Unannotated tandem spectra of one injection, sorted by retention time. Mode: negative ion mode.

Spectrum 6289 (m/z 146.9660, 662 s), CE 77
61.9884:100

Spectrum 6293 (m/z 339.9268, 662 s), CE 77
61.9884:100 79.9573:8

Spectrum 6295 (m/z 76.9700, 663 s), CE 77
59.9673:5 76.9701:100

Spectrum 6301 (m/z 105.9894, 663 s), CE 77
59.9965:100 70.6079:4 71.6133:5 105.9895:28

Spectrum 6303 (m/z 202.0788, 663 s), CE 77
46.9626:24 78.9284:23 137.9406:100 159.0101:42 165.0340:22

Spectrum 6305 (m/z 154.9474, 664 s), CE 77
59.0139:70 76.9701:22 94.9807:3 154.9475:100

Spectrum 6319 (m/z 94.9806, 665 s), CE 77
76.9701:100 94.9806:68

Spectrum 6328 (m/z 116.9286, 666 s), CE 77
99.9258:31 116.9286:100

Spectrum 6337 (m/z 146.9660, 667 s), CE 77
61.9884:100

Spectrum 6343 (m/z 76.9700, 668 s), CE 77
59.9673:5 76.9701:100

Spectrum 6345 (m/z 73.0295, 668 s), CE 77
44.9982:5 73.0295:100

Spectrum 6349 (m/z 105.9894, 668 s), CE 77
59.9965:100 105.9895:33

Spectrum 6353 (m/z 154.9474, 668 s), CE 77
59.0139:75 76.9701:20 94.9806:4 154.9475:100

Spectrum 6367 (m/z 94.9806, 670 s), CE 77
76.9700:100 94.9806:66

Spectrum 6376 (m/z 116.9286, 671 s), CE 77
99.9258:30 116.9286:100

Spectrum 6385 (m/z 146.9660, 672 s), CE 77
61.9884:100

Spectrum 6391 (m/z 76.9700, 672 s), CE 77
59.9673:5 76.9701:100

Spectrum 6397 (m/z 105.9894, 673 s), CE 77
59.9966:100 105.9895:32

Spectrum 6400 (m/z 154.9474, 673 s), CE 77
59.0138:76 76.9700:22 94.9806:3 154.9474:100

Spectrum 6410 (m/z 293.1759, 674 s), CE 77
71.0139:6 79.9575:6 96.9601:14 126.9054:6 154.9476:6 176.9290:5 192.1160:8 194.9400:5 214.9146:16 220.1471:62 221.1549:100 232.9250:11 236.1057:87 274.8812:65 275.8804:7 293.1794:13

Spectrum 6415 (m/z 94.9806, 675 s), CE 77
76.9701:100 94.9806:67

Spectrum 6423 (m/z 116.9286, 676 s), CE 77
99.9258:28 116.9286:100

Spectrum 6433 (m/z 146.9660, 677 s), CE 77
61.9884:100

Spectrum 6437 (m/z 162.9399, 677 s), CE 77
61.9884:100 118.9926:60 135.9454:7

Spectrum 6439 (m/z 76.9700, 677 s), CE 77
59.9673:4 76.9701:100

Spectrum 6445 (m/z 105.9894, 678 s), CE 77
45.9935:4 59.9965:100 105.9895:24

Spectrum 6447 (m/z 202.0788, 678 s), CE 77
66.0098:30 67.0305:26 74.0333:25 76.9117:29 94.0345:30 117.9288:58 137.9407:100 150.1729:27 159.0098:49 163.9348:26 181.8889:27

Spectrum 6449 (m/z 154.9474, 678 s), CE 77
59.0138:68 76.9700:21 94.9806:4 154.9474:100

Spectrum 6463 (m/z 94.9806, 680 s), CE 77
76.9700:100 94.9806:67

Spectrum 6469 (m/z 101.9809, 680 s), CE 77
41.2685:4 43.7243:4 45.6865:4 45.9935:4 47.2994:4 47.7041:5 61.9884:100 62.4320:4 63.1773:4 64.3254:5 90.8607:4

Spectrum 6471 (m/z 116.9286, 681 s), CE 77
99.9258:27 116.9286:100

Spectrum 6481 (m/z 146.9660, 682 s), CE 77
61.9884:100

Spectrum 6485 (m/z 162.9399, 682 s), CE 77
61.9884:100 116.9213:4 118.9926:67 119.0508:6 135.9455:6

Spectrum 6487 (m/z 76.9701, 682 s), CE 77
59.9673:5 76.9701:100

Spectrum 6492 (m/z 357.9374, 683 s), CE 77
61.9884:100 276.9321:7

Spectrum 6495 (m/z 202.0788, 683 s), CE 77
54.9184:30 54.9474:32 66.0100:44 68.0776:35 117.9288:75 119.9435:34 137.9408:100 159.0097:71 180.0207:33

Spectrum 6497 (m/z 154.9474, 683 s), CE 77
59.0138:76 76.9700:25 94.9806:3 154.9474:100

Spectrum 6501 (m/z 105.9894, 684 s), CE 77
45.9935:5 59.9965:100 105.9896:29

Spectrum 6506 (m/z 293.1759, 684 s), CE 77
71.0140:7 96.9602:11 126.9052:7 154.9476:9 176.9298:5 192.1161:6 194.9397:5 207.1393:4 214.9138:15 220.1470:57 221.1547:100 232.9248:7 236.1054:84 274.8811:58 275.8810:10 293.1782:14

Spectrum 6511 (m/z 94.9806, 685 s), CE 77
76.9701:100 94.9806:70

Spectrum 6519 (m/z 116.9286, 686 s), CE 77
99.9258:29 116.9286:100

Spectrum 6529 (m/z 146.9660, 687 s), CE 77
61.9884:100

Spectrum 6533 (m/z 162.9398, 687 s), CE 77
61.9884:100 116.9211:6 118.9927:57

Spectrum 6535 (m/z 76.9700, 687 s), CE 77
59.9673:5 76.9701:100

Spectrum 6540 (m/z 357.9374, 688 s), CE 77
61.9883:100 214.9142:4 258.9223:4

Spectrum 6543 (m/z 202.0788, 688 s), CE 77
57.9702:42 61.9884:78 66.0099:62 84.0267:49 88.9643:41 117.9288:87 120.0070:44 125.0462:41 137.9406:100 159.0094:65 178.0742:47 199.7635:43

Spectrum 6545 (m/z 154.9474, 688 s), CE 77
59.0139:72 76.9701:19 154.9475:100

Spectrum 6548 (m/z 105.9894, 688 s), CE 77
59.9965:100 105.9895:29

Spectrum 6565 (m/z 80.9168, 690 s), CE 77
49.9980:1 78.0444:2 80.9169:100

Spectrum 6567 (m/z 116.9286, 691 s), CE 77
99.9258:28 116.9286:100

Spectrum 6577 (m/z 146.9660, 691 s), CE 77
61.9884:100

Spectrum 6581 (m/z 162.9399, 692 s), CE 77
45.9935:5 61.9884:100 116.9211:5 118.9927:54

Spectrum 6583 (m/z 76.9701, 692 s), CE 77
59.9673:5 76.9701:100

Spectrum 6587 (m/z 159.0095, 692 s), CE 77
65.0206:10 76.9701:53 86.0675:11 94.9809:12 119.0172:91 129.0563:12 134.9732:14 152.0639:11 159.0094:100

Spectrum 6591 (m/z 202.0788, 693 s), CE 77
74.0739:24 117.9289:91 123.1498:35 137.9410:100 159.0095:50 163.8685:29

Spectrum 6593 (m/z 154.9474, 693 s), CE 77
59.0139:76 76.9701:23 94.9807:4 154.9475:100

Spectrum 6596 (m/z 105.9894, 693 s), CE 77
45.9936:4 59.9965:100 105.9894:29

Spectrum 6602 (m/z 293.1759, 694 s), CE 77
71.0139:5 96.9601:12 126.9050:10 154.9479:7 176.9286:5 192.1159:6 214.9141:14 220.1469:58 221.1548:100 232.9250:6 236.1055:81 274.8811:62 275.8808:8 293.1785:16

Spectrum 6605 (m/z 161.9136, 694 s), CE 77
61.9884:11 99.9257:26 115.9208:100 118.9926:4 134.0478:4 161.9137:22

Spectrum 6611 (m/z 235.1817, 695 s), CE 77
61.9883:4 76.9701:14 96.9064:2 100.0452:2 106.8587:2 117.9853:2 121.0407:30 154.0271:2 154.9474:4 156.9441:5 177.0928:3 179.1189:6 186.0214:2 192.9034:6 216.9104:16 216.9397:5 225.0711:2 235.1816:100

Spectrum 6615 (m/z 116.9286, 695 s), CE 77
99.9258:28 116.9286:100

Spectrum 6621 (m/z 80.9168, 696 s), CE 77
40.0637:1 78.9082:1 80.9169:100

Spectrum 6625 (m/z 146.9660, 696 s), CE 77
61.9884:100

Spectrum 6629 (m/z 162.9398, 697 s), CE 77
61.9884:100 116.9210:6 118.9927:48

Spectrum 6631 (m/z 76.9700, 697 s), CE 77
59.9673:5 76.9701:100

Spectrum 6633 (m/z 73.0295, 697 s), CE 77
44.9982:2 73.0295:100

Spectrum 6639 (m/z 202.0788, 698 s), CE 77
117.9290:100 119.0176:27 137.9409:76 157.9687:28

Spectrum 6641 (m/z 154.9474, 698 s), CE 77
59.0139:71 76.9701:20 94.9807:3 154.9475:100

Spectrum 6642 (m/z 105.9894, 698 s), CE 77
45.9935:5 59.9965:100 105.9894:25

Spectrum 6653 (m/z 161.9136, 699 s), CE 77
61.9884:19 99.9258:16 115.9208:100 161.9135:16

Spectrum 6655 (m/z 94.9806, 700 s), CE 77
76.9701:100 94.9806:67

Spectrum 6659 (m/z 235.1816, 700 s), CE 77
54.0707:2 61.9885:3 76.9701:8 94.9805:2 121.0408:24 154.9471:3 156.9442:5 165.9142:2 177.0928:4 178.9842:2 179.1189:9 192.9035:4 207.7819:2 216.9109:12 216.9206:3 216.9398:5 217.9113:2 235.1817:100

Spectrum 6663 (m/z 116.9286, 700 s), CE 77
99.9259:29 116.9287:100

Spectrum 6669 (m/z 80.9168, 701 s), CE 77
69.9282:1 71.0020:1 80.9169:100

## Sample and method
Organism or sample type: Mus musculus
Mass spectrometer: Thermo orbitrap exploris 240
Time: 2 h
Treatment: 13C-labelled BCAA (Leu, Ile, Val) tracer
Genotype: MBC knockout
Material: differentiated brown adipocytes
Sample: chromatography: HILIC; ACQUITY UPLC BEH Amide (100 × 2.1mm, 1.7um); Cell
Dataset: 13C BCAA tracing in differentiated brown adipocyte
